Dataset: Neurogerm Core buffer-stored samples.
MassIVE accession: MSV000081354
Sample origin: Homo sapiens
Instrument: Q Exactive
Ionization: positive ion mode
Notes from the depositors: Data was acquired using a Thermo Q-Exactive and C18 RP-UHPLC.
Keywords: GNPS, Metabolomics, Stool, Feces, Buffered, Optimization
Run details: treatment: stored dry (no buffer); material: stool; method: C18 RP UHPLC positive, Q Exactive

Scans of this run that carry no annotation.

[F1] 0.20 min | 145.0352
large: 84.9598	102.9702	122.0192. medium: 97.0076	120.9808	121.9662. small: 56.9653	72.0810	85.0286	85.9631	86.9558	99.0438	100.1120	138.9914.

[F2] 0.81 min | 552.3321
large: 228.0907	246.1010	363.1955	381.2061	399.2165. medium: 382.2104. small: 154.1227	172.1330	210.0781	247.1046	264.1111	364.1949	400.2200.

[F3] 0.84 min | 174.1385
large: 138.0994	155.1260. medium: 96.0887	120.0888	139.1020	154.1226	156.1285	174.1386. small: 55.0183	56.0216	95.0854	110.1044	137.0961	156.1099.

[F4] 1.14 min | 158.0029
large: 55.9348	97.0076	106.9919	125.0025	128.9507	146.9613. medium: 88.9684	90.9476	114.9713	125.9610	135.9453	153.9559. small: 78.9971	107.9503.

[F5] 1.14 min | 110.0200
large: 87.0041. medium: 56.9652	77.9988	79.0180	88.0231	96.0093. small: 67.0545	70.0128	72.9373	86.0064	88.0042	90.9476	97.0095.

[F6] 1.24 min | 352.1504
large: 70.0653	84.0808	86.0965	130.0864	136.0757	166.0865	334.1385	352.1457. medium: 72.0811	115.0865	116.0703	120.0808	159.0763	252.1591.

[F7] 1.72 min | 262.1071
large: 84.0810	116.0707	120.0808	188.0709	216.1030	262.1094. medium: 57.0704	70.0655	81.0337	86.0966	149.0233	170.0603	176.0707	205.1231.

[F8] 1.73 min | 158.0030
large: 55.9349	97.0077	106.9920	125.0026	128.9508	146.9614. medium: 78.9972	90.9477	114.9715	125.9611	135.9454	153.9559. small: 88.9685	107.9505.

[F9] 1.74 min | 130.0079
large: 87.0041	97.0076	113.9637. medium: 77.9989	84.0810	86.0065	88.9525	96.0093	120.0237	125.9610. small: 78.9972	84.0445	107.9505	111.9684.

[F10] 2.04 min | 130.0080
large: 87.0041	97.0076	113.9637. medium: 77.9988	84.0808	88.9524	96.0093	120.0237	125.9608. small: 78.9971	84.0445	86.0063	107.9506	111.9681.

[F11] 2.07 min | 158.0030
large: 55.9349	97.0076	106.9919	125.0025	128.9507	146.9613. medium: 88.9683	90.9476	125.9609	135.9454	153.9559. small: 72.9374	78.9972	114.9715.

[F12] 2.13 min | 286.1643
large: 70.0654	116.0706	154.1227	180.1383	182.1176	210.1124	222.1485	228.1231	286.1683. medium: 72.0811	84.0808	86.0965	96.0445	250.1427.

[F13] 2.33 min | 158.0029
large: 55.9349	97.0076	106.9919	125.0026	128.9507. medium: 78.9972	88.9684	90.9477	125.9609	135.9454	146.9613	153.9559. small: 107.9504	114.9714.

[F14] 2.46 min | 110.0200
large: 87.0040. medium: 56.9652	77.9988	79.0180	88.0231	96.0092. small: 70.0127	72.9373	86.0064	88.0042	90.9477	97.0095.

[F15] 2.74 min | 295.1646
large: 84.0808	86.0966	96.0443	116.0708	295.1672. medium: 70.0655	72.0811	120.0804	124.0751	130.0856	153.0544	154.1222	260.1271	278.1375.

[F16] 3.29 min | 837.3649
large: 430.1771. medium: 155.0706	431.1820. small: 70.0654	84.0807	86.0964	95.0487	99.0438	120.0805	125.0596	173.0814	180.1023	215.1154	716.6677.

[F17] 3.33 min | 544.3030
large: 256.0855	274.0957	391.1906. medium: 149.0235	180.1020	238.0740	392.1931	409.2003. small: 70.0655	86.0601	86.0966	142.0864	154.1228	257.0884.

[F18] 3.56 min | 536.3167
large: 148.0844	280.1502	389.2397	536.3171. medium: 106.0651	117.0698	124.1120	281.1531	411.2220. small: 180.1019	252.1191	260.1442	274.1009	390.2422.

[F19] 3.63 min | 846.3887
large: 280.1503	333.0624	536.3169. medium: 148.0846	334.0659	389.2398	537.3200. small: 106.0650	117.0698	124.1121	260.1438	281.1544	390.2440	411.2231.

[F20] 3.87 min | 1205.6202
large: 155.0704	202.0840	313.1516	325.1512	343.1658	344.1712	365.1473	366.1532	591.3177	613.3013	615.3168. medium: 321.1568	490.2318	593.3324.

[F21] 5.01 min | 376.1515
large: 98.0060. medium: 126.0372	157.0797	170.0270	183.0587	201.0692	227.0487	250.1589	254.1322. small: 268.1690	285.1961	298.1212	339.2692	357.2797.

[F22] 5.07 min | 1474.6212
large: 98.0059	155.0275	169.0795	187.0901	213.0694	284.1425	312.1371	426.1851. medium: 155.0702	195.0588	266.1317	285.1455	294.1266	313.1404.

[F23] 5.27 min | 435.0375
large: 353.1147	354.1199	435.0389. medium: 156.0115	355.1231. small: 89.0594	120.0810	155.0703	210.0655	241.1015	252.0894	339.0994	381.3159	399.3250.

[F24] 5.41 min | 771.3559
large: 140.0528	171.0951	197.0743	250.1589	268.1469	296.1423	476.2215. medium: 120.0807	158.0637	268.1696	269.1502	285.1955	311.1747	410.2444.

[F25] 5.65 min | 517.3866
large: 487.3744	517.3835. small: 50.9441	81.0700	158.9124	189.1631	488.3795.

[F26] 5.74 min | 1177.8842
large: 357.2791. medium: 155.0703	215.1795	339.2686	358.2826	375.2890. small: 135.1167	161.1328	175.1481	195.1382	229.1949	243.2107	247.1689	321.2578.

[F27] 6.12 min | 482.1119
large: 435.0567	437.0547. medium: 164.9475	411.3262	436.0583	438.0583	440.0647. small: 95.0856	144.0557	162.9502	273.1144	393.3207	429.3370	453.0712.

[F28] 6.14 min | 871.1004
large: 435.0565	436.0599	437.0547. medium: 155.0706	162.9501	164.9477. small: 59.0494	69.0338	89.0595	125.0598	133.0860	144.0551	273.1103	438.0584.

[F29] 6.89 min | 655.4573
large: 337.1819	355.1929. medium: 89.0597	335.1659	336.1772	338.1851	356.1960	373.2039	378.2087. small: 59.0496	73.0285	133.0858	333.1505	353.1754.

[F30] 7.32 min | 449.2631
large: 151.0752	449.2618. medium: 57.0650	83.0861	110.8499	177.0908	191.1071	205.1210	299.1962.

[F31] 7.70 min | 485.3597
large: 485.3594. medium: 349.2129. small: 69.0700	90.9765	136.1130	304.0082	321.2762	372.9242	397.3518	446.2245.

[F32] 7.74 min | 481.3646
large: 165.0910	481.3676. medium: 90.9767	166.0943. small: 62.9823	65.0276	80.9478	82.9453	158.9639	214.7700	218.9211	250.1184	256.7614	356.0724.

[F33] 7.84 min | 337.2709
large: 174.9902	185.0111	189.0057	203.0214	267.0893	269.1045	296.1491	337.2695. medium: 80.9481	90.9765	154.9996	170.9957	199.0594	225.0426.

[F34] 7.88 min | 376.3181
large: 90.9766	376.3184. small: 57.0703	129.8740	150.8172	158.9646	335.1686.

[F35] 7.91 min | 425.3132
large: 90.9765	220.9345	425.3147. medium: 170.8197	288.9197. small: 145.1794.

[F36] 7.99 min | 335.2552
large: 90.9766	335.2552. medium: 158.9642. small: 80.9480	117.9501	129.9879	190.9278	226.9517	269.7887.

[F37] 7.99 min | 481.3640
large: 481.3649. medium: 90.9766. small: 64.9779	80.9482	82.9449	129.9873	158.9640	207.8088	450.6951.

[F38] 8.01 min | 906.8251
large: 90.9766	158.9639	226.9514. medium: 362.9277	430.9142. small: 66.8864	256.1852	294.9351	487.0410	778.6121.

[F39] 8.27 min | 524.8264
large: 184.8890	252.8766	320.8640. medium: 443.1069. small: 89.0596.

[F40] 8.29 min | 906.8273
large: 90.9766	158.9641	226.9516. medium: 362.9266. small: 115.1328	142.1610	214.9923	430.9150	485.9015	537.9745.

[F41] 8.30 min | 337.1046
large: 90.9768	184.8892	337.1045. medium: 80.9482	102.8530	158.9638	296.1505	326.1137. small: 125.8390	195.0859	196.1821.

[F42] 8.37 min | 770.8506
large: 90.9766	158.9642	226.9517. medium: 362.9272. small: 59.0495	82.9046	89.0598	136.0542	227.9553	250.7173	294.9382	430.9121	470.1136	493.0833.

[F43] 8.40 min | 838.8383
large: 90.9766	158.9642	226.9517. medium: 362.9270	430.9106. small: 59.0498	89.0594	294.9388	607.0785	623.9595.

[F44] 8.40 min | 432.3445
large: 432.3451. medium: 90.9767	158.9642	226.9520	227.9556. small: 80.9479	91.9797	92.9806	113.9535	135.0802	159.9674	160.9682	203.8147	228.9567.

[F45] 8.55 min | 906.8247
large: 90.9766	158.9642	226.9515. medium: 362.9267	430.9133. small: 138.0382	141.1485	189.9138	267.0096	290.2180	304.3571	318.1091	370.1063	520.1860.

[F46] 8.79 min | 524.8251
large: 184.8890	252.8762	320.8636. medium: 185.8901. small: 209.0282	253.8773	288.7624	350.9763	401.9609.

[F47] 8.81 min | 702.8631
large: 90.9766	158.9641	226.9516. medium: 294.9385	362.9263. small: 227.9555	430.9146.

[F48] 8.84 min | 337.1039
large: 90.9768	158.9641	184.8885	337.1042. medium: 64.9778	132.9874	159.9678	266.0762	296.1494. small: 89.0411	111.0679	163.0481	252.2593.

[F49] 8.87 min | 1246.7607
large: 90.9768	158.9642	226.9515. medium: 102.8875	129.9871	153.1163	362.9268	586.4872	763.4678	861.7888	1049.9280	1214.8035. small: 66.9461	87.1246.

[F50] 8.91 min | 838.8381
large: 90.9767	158.9642	226.9517. medium: 362.9266	430.9144. small: 227.9543	294.9380.

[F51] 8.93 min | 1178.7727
large: 90.9766	158.9641	226.9516. medium: 362.9250. small: 93.0511	121.0541	143.0040	186.8918	430.9138	556.7889.

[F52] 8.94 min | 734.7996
large: 90.9765	158.9642	226.9515. medium: 362.9267. small: 59.0497	60.0004	64.9777	71.0643	119.0825	253.7401	306.0649	599.7193.

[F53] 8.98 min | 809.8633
large: 90.9766	129.9874	158.9642	226.9519	265.9621. medium: 57.0339	75.0027	197.9758	319.0438	357.1576	401.9320	581.4042	744.9224	796.6266.

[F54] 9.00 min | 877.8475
large: 90.9769	129.9876	158.9645	226.9512	265.9613. medium: 54.9122	97.8875	125.1110	175.2047	197.9747	240.8802	422.5174	469.9244	604.2618.

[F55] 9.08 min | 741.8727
large: 90.9765	129.9878	158.9645	226.9516	265.9620. medium: 62.9821	197.9752. small: 86.9532	128.0991	198.9549	203.1711	341.2982	401.9373.

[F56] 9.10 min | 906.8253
large: 90.9766	158.9642	226.9517. medium: 362.9270	430.9128. small: 227.9553	294.9386	859.6755.

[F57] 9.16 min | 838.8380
large: 90.9767	158.9642	226.9516. medium: 362.9269	430.9137. small: 227.9539	294.9374.

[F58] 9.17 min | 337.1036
large: 90.9766	158.9643	184.8885	337.1043. medium: 62.9821	64.9778	91.9804	126.0250	148.1045	200.8628	296.1494	313.8780	332.7189. small: 52.0021.

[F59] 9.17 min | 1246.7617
large: 90.9767	158.9644	226.9517. medium: 322.7364	362.9262	449.8862	830.4332. small: 56.9140	59.0379	70.0711	209.0474	428.4631	654.0916.

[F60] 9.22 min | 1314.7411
large: 90.9768	158.9640	226.9516. medium: 151.1997	362.9292	888.9496.

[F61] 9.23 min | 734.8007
large: 90.9766	158.9642	226.9515. medium: 362.9268. small: 62.0901	68.0737	252.9802	265.9623	286.2908.

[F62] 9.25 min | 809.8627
large: 90.9766	129.9875	158.9641	197.9746	226.9518	265.9622. medium: 146.8221	358.1268	401.9359	469.9186	565.2040. small: 56.9058	77.9560.

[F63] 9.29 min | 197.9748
large: 62.9821	129.9875	180.1382. small: 90.9767	126.9238	137.0962	195.1552.

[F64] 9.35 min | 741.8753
large: 90.9766	129.9876	158.9642	197.9746	226.9517	265.9621. medium: 59.0496	62.9821	362.9271	401.9355. small: 198.9563	378.3449	430.7671	494.6838.

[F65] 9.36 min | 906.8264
large: 90.9767	158.9642	226.9517. medium: 362.9264	430.9132. small: 159.9693	227.9551	294.9386	637.5455	778.0296.

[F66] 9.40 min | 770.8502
large: 90.9766	158.9641	226.9516. medium: 362.9263	430.9136. small: 294.9382.

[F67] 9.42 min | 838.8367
large: 90.9766	158.9641	226.9515. medium: 362.9263	430.9136. small: 129.9867	227.9560	294.9386	806.8357.

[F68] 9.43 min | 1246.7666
large: 90.9767	158.9641	226.9514. medium: 181.9934	287.8132	335.9734	362.9270	385.8177	430.9154	468.8607	471.1992	665.4729.
